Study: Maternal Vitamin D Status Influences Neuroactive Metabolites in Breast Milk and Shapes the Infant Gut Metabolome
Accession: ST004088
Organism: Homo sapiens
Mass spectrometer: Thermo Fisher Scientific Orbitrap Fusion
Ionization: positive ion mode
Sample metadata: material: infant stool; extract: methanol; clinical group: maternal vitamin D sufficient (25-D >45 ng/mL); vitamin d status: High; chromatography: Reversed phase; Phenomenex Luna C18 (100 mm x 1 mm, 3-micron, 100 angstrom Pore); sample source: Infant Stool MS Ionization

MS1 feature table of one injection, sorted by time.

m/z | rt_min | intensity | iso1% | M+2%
316.3209 | 16.34 | 7.9e4 | 21 | -
526.3554 | 16.34 | 6.4e4 | 33 | -
387.3215 | 16.34 | 1.8e4 | - | -
344.3158 | 16.35 | 6.1e4 | 30 | -
548.3624 | 16.35 | 1.5e4 | 44 | -
612.3731 | 16.36 | 1.9e4 | 43 | -
371.3295 | 16.37 | 5.2e4 | - | -
139.1117 | 16.37 | 3.6e4 | - | -
444.3679 | 16.37 | 1.6e4 | - | -
274.1924 | 16.38 | 2.2e4 | - | -
433.3309 | 16.40 | 2.0e4 | 31 | -
329.2798 | 16.41 | 7.8e4 | 22 | -
511.2896 | 16.41 | 2.5e4 | 27 | -
382.2045 | 16.41 | 1.6e4 | - | -
522.3419 | 16.45 | 6.5e4 | 35 | -
562.3577 | 16.45 | 2.2e4 | 31 | -
370.2951 | 16.46 | 7.2e4 | - | -
284.2947 | 16.47 | 1.9e4 | - | -
452.1882 | 16.47 | 1.8e4 | - | -
613.2647 | 16.48 | 1.6e4 | - | -
374.3260 | 16.50 | 1.0e5 | 29 | -
396.3106 | 16.50 | 9.6e4 | 25 | -
208.1907 | 16.50 | 3.9e4 | - | -
356.2617 | 16.50 | 2.7e4 | 33 | -
368.2643 | 16.50 | 2.6e4 | - | -
332.3158 | 16.50 | 1.6e4 | - | -
234.0432 | 16.50 | 1.5e4 | - | -
291.0889 | 16.51 | 5.9e4 | 13 | 64
490.4461 | 16.51 | 4.3e4 | 37 | -
351.2377 | 16.51 | 4.2e4 | - | -
210.1377 | 16.51 | 3.9e4 | - | -
396.2953 | 16.51 | 2.2e4 | - | -
416.2462 | 16.51 | 1.9e4 | - | -
295.0848 | 16.51 | 1.7e4 | - | -
144.5589 | 16.52 | 4.7e4 | - | -
229.1200 | 16.52 | 3.4e4 | - | -
381.3208 | 16.52 | 2.0e4 | - | -
219.1240 | 16.53 | 4.3e4 | - | -
143.5587 | 16.53 | 4.1e4 | - | -
218.1238 | 16.53 | 2.8e4 | - | -
373.2194 | 16.53 | 2.5e4 | 27 | -
275.1166 | 16.53 | 2.3e4 | - | -
220.1217 | 16.53 | 2.0e4 | - | -
403.3027 | 16.53 | 1.6e4 | - | -
434.2321 | 16.53 | 5.3e4 | 22 | -
230.0474 | 16.53 | 5.0e4 | 12 | 74
165.0722 | 16.53 | 2.4e4 | - | -
237.2253 | 16.53 | 2.3e4 | - | -
135.5725 | 16.53 | 2.2e4 | - | -
440.3367 | 16.53 | 2.1e4 | - | -
583.4535 | 16.53 | 1.8e4 | 40 | -
283.0605 | 16.53 | 1.6e4 | - | -
238.0737 | 16.53 | 1.6e4 | - | -
281.0601 | 16.54 | 3.3e4 | - | -
205.1434 | 16.54 | 1.6e4 | - | -
145.5566 | 16.55 | 1.8e4 | - | -
251.1641 | 16.56 | 3.1e4 | - | -
191.1693 | 16.56 | 1.8e4 | - | -
436.1863 | 16.57 | 1.5e4 | - | -
304.2997 | 16.60 | 5.9e4 | 26 | -
338.7319 | 16.60 | 1.9e4 | - | -
397.5976 | 16.60 | 1.6e4 | - | -
258.2791 | 16.64 | 1.1e5 | 19 | -
513.3052 | 16.64 | 3.6e4 | - | -
256.2635 | 16.64 | 2.6e4 | 19 | -
371.3287 | 16.65 | 5.6e4 | - | -
611.3777 | 16.65 | 5.1e4 | 37 | -
155.1067 | 16.65 | 2.6e4 | - | -
626.3522 | 16.66 | 2.3e4 | - | -
407.1061 | 16.66 | 1.7e4 | - | -
446.3471 | 16.67 | 6.6e4 | - | -
384.3106 | 16.67 | 4.5e4 | 22 | -
389.2684 | 16.68 | 5.6e4 | 32 | -
257.2223 | 16.68 | 3.7e4 | 18 | -
353.2474 | 16.68 | 2.8e4 | 28 | -
479.2746 | 16.69 | 3.3e4 | 37 | -
370.2046 | 16.70 | 1.1e5 | 21 | -
371.3290 | 16.73 | 5.3e4 | - | -
407.2789 | 16.74 | 1.2e5 | 29 | 4
382.2044 | 16.75 | 3.2e4 | 25 | -
583.2541 | 16.76 | 4.8e4 | 49 | -
187.9567 | 16.76 | 1.6e4 | - | -
416.3368 | 16.77 | 7.9e4 | 24 | -
368.1891 | 16.77 | 2.6e4 | 32 | -
299.1390 | 16.78 | 1.9e4 | - | -
163.0754 | 16.80 | 7.5e4 | 12 | -
171.9930 | 16.80 | 2.0e4 | - | -
261.1097 | 16.81 | 4.3e4 | 15 | -
419.2935 | 16.81 | 2.3e4 | - | -
284.1856 | 16.81 | 1.7e4 | - | -
239.1277 | 16.82 | 6.6e4 | 14 | -
437.3483 | 16.82 | 2.7e4 | - | -
345.2746 | 16.82 | 1.6e4 | - | -
340.2268 | 16.84 | 7.0e4 | 45 | -
267.2682 | 16.84 | 3.4e4 | - | -
413.1851 | 16.84 | 5.3e4 | 23 | -
314.3052 | 16.85 | 6.3e4 | 22 | -
147.0804 | 16.85 | 2.1e4 | - | -
269.1284 | 16.88 | 2.9e4 | - | -
176.9719 | 16.89 | 7.0e4 | - | -
